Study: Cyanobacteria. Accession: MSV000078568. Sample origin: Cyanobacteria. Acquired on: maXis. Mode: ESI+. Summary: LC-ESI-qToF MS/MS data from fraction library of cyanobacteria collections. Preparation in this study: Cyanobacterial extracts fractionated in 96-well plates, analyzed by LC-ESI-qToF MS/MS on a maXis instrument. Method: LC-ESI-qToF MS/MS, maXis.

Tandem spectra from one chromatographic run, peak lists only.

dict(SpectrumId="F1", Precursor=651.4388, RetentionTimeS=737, mz=np.array([651.4330,616.4155,649.5291,649.4423,607.3926,616.9211,648.9554,649.9089,617.9085,608.4153,122.0983,226.9499,481.2850,648.4430,617.4108,620.8928,473.1224,255.2253,580.2735,489.2890,361.2613,410.2079]), abundance=np.array([999,202,122,114,111,84,67,67,65,63,60,56,55,52,50,41,39,38,38,36,35,35]))

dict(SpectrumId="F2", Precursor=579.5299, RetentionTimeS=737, mz=np.array([579.5303,536.5775,576.4611,577.4903,254.2808,537.5770,283.3174,576.3677,492.5479,577.4155,577.3602,262.2587,509.2827,535.6069,158.9594,254.2247,309.9998,563.4633,282.3152,480.5542,493.5776,142.9409]), abundance=np.array([999,309,213,191,162,146,144,135,115,107,96,93,93,87,86,86,84,84,82,82,82,80]))

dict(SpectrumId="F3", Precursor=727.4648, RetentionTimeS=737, mz=np.array([727.4572,685.4360,686.4286,687.4459,724.4746,688.4575,725.5763,621.4103,226.9482,725.4650,725.4105,593.3690,657.3736,685.4970,158.9660,254.1295,256.2629,441.3447,620.4167,459.8741,537.5109,657.4093]), abundance=np.array([999,447,251,109,95,80,80,77,73,71,66,63,61,59,58,57,57,57,55,51,51,50]))

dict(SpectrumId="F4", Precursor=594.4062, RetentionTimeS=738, mz=np.array([594.4026,592.4278,591.9216,255.2234,226.9593,591.3837,525.2892,592.6343,583.8994,379.1845,592.4982,591.5618,252.8808,173.0814,539.5999,253.8760,313.2816,254.1488,254.2873,538.5801,562.1748,455.2170]), abundance=np.array([999,49,48,32,31,30,29,19,16,15,15,15,14,14,13,13,13,12,12,12,12,12]))

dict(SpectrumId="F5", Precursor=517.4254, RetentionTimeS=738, mz=np.array([517.4208,515.2955,226.9490,515.5484,504.3143,414.7800,329.1757,515.4462,514.3081,382.0559,300.2795,324.3655,447.2267,449.1733,485.7835,315.0879,347.0963,361.7612,210.1167,515.3586,158.9645,515.2308]), abundance=np.array([999,78,76,76,55,48,47,47,46,45,43,43,41,41,41,40,39,39,38,38,37,37]))

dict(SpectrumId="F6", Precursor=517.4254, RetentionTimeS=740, mz=np.array([517.4232,514.5388,515.3607,513.1415,474.2377,514.8213,222.1629,311.9279,512.1636,515.2789,317.3434,320.1898,275.1921,460.4139,503.3097,178.9996,389.0721,514.3008,515.5439,166.0562,502.4004,47.0493]), abundance=np.array([999,54,49,47,39,37,34,34,34,34,32,32,31,30,30,29,29,29,28,27,27,26]))

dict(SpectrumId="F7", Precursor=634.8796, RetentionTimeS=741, mz=np.array([362.9285,632.4235,158.9653,569.3107,226.9502,430.9142,593.3657,631.5338,144.9450,255.2423,265.9714,273.1817,395.1849,241.2730,603.4395,264.0938,379.1851,83.0391,632.5245,593.5451,630.9738,294.9383]), abundance=np.array([999,987,906,906,689,583,565,484,435,422,410,397,379,335,329,323,323,317,317,310,310,304]))

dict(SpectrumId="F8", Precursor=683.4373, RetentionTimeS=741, mz=np.array([683.4321,681.4270,447.8889,620.4229,681.4661,613.3456,663.4574,681.5322,226.2245,221.0605,232.0996,643.4479,680.4924,150.1327,274.1429,342.3009,668.5629,679.4489,613.4092,440.2013,432.3651,637.4491]), abundance=np.array([999,112,103,97,85,84,75,66,62,58,58,58,58,55,55,54,54,54,53,52,51,51]))

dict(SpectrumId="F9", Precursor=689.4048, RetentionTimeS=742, mz=np.array([621.4131,622.4193,620.4214,379.1888,689.4026,623.4158,685.4341,686.4460,687.4295,257.0992,686.9620,687.3842,226.2155,271.0825,650.4318,486.9602,164.9193,217.1071,622.1603,659.3727,376.3210,400.3170]), abundance=np.array([999,406,351,274,224,206,203,170,169,135,127,126,115,84,83,80,72,71,71,71,70,70]))

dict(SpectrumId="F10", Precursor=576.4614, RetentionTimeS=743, mz=np.array([572.8884,573.3875,576.4560,573.8862,574.3905,574.5238,157.1226,492.5494,222.1468,541.3386,533.5491,573.5283,279.1933,364.1529,227.1973,310.3112,574.3312,549.2804,573.8212,226.9470,406.1701,270.9708]), abundance=np.array([999,732,716,310,109,101,100,95,87,87,82,80,79,79,76,74,74,72,72,71,71,69]))

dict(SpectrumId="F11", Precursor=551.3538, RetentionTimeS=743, mz=np.array([551.3530,492.5436,481.2612,493.5582,487.2652,549.3242,482.2549,465.2425,503.3258,268.3064,312.2527,548.3599,483.2798,547.3510,299.3174,479.5767,485.2788,253.1053,254.2862,309.1308,326.2791,226.9484]), abundance=np.array([999,251,246,110,95,93,90,85,78,76,75,72,71,71,69,68,68,66,66,65,65,64]))

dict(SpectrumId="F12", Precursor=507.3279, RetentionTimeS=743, mz=np.array([507.3244,437.2320,438.2262,504.4402,505.4445,189.0714,286.3062,256.3008,454.2313,295.1380,165.0104,390.1774,383.1606,466.1216,135.0017,300.9897,390.8560,421.2163,226.9544,438.2553,443.3198,503.2722]), abundance=np.array([999,316,197,145,138,119,108,99,99,95,91,89,87,87,86,86,86,86,84,84,84,84]))

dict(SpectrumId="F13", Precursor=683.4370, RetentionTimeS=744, mz=np.array([683.4307,226.9515,681.3521,613.3433,621.4237,642.4811,620.4225,680.4521,158.9642,654.4573,286.3185,385.2010,598.7172,243.1147,382.1952,441.2397,441.2982,301.0106,398.8431,494.1874,248.2025,383.3167]), abundance=np.array([999,116,92,90,86,70,69,67,66,65,62,59,57,55,55,55,55,54,54,54,53,53]))

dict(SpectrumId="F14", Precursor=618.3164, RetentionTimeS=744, mz=np.array([577.2877,333.0653,315.0537,521.2235,379.1885,579.2817,317.0532,578.2838,316.0577,334.0697,335.0619,522.2255,523.2233,299.0302,580.2859,604.4275,562.2576,616.5233,226.9485,287.1891,586.4404,298.1067]), abundance=np.array([999,647,637,501,423,422,411,318,227,215,205,178,150,130,130,124,118,118,108,104,104,101]))

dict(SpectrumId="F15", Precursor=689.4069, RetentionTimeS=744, mz=np.array([621.4128,622.4155,689.3969,620.4207,379.1877,686.4431,687.4246,621.5008,685.9628,522.6015,621.5496,624.4183,226.9479,685.4362,463.2430,282.2948,227.9601,108.0839,136.0073,281.2992,395.3015,686.5416]), abundance=np.array([999,603,525,469,410,241,224,144,111,104,104,100,98,98,97,95,93,89,89,89,87,87]))

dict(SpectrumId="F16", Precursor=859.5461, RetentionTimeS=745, mz=np.array([859.5383,226.9519,857.6407,857.5283,523.5900,725.5063,689.3896,494.5658,621.4105,856.6463,441.2863,425.3687,788.5182,379.1831,524.6132,396.1964,159.1148,302.0059,254.2625,554.3721,586.4066,698.4515]), abundance=np.array([999,176,128,126,125,113,110,105,101,96,86,84,80,77,77,75,72,72,71,71,71,71]))

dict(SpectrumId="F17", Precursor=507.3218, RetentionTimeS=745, mz=np.array([507.3225,240.2660,505.2967,437.2259,492.5513,441.2951,282.3134,254.2828,199.0941,366.4164,403.1555,417.3165,199.8699,505.0983,257.2736,419.2157,505.3675,430.2055,442.3190,191.1241,232.0928,430.0528]), abundance=np.array([999,192,182,148,144,140,138,107,104,104,102,100,98,94,92,92,92,90,90,88,88,88]))

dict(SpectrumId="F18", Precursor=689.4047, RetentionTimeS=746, mz=np.array([621.4150,622.4172,620.4211,689.4023,685.4318,226.9492,687.3869,623.4139,379.1898,619.3928,380.1968,381.1903,653.3183,686.4376,656.3386,353.9038,129.9874,435.2906,607.4231,161.1299,406.2191,621.3248]), abundance=np.array([999,538,528,403,214,200,195,192,138,136,122,103,95,88,83,78,72,72,72,70,70,70]))

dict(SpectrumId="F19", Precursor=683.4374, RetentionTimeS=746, mz=np.array([683.4349,613.3393,158.9637,620.4253,619.4092,430.9084,226.9618,679.4645,323.2229,340.2116,355.2718,275.1118,191.1382,414.3382,680.4570,226.2119,644.4411,129.9851,132.0994,477.1878,574.3393,465.1863]), abundance=np.array([999,110,97,78,76,69,58,56,53,53,53,52,49,49,48,47,47,46,46,46,46,45]))

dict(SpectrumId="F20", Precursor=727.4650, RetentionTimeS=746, mz=np.array([727.4601,725.5184,686.4311,685.4332,693.4437,622.4334,621.4089,122.0962,301.2218,276.9338,485.3220,724.5920,725.3749,663.4203,158.9921,264.1867,483.2940,255.2477,498.3116,288.1439,305.0474,687.4348]), abundance=np.array([999,317,239,210,119,96,95,90,89,87,84,83,78,77,73,73,72,70,70,69,69,69]))

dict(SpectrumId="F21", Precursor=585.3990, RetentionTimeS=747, mz=np.array([585.3962,550.3679,583.3159,517.4192,582.6490,543.3499,581.9153,583.3962,346.7364,515.7982,550.8753,551.3456,551.8356,252.8777,327.3363,583.6055,582.9182,239.9568,254.2816,261.1575,515.2468,526.2698]), abundance=np.array([999,165,140,133,101,98,94,93,91,86,82,80,80,79,79,79,77,75,75,73,73,73]))

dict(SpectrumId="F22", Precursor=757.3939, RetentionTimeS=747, mz=np.array([621.4130,753.6254,620.4283,754.6266,755.4532,622.4133,623.4071,339.2575,689.4021,379.1921,722.9807,754.6870,624.4101,688.4141,688.4678,483.5471,691.4791,226.9494,140.9727,522.5924,536.2888,200.9549]), abundance=np.array([999,367,302,280,205,199,197,172,170,150,148,146,142,142,132,122,113,111,109,109,109,103]))

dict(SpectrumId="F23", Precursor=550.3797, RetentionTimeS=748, mz=np.array([550.3760,481.2654,492.5451,493.5420,227.2033,548.4085,503.2382,508.5394,548.5582,547.3296,362.9309,548.3697,282.3081,506.5862,270.3290,547.5093,123.0986,256.2553,481.2038,483.2624,312.2848,464.5303]), abundance=np.array([999,237,156,131,129,101,80,74,74,70,69,69,66,64,62,62,61,61,61,60,58,58]))

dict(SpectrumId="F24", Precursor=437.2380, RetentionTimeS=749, mz=np.array([437.2336,434.2895,435.2408,300.9828,237.0273,321.8568,419.7308,203.0989,305.1545,435.2102,298.9697,198.1291,325.8324,346.8619,420.4977]), abundance=np.array([999,104,79,71,67,65,65,58,54,54,51,50,50,49,49]))

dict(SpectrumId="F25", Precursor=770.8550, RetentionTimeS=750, mz=np.array([226.9502,498.8981,430.9101,158.9613,636.4255,634.8795,770.8535,566.8886,362.9273,702.8697,635.4476,227.9530,701.3883,633.4041,645.9313,493.3826,272.1483,768.0083,90.9749,131.0718,392.9467,706.4114]), abundance=np.array([999,474,341,282,243,231,212,208,180,168,161,133,116,108,106,100,98,98,94,92,90,88]))
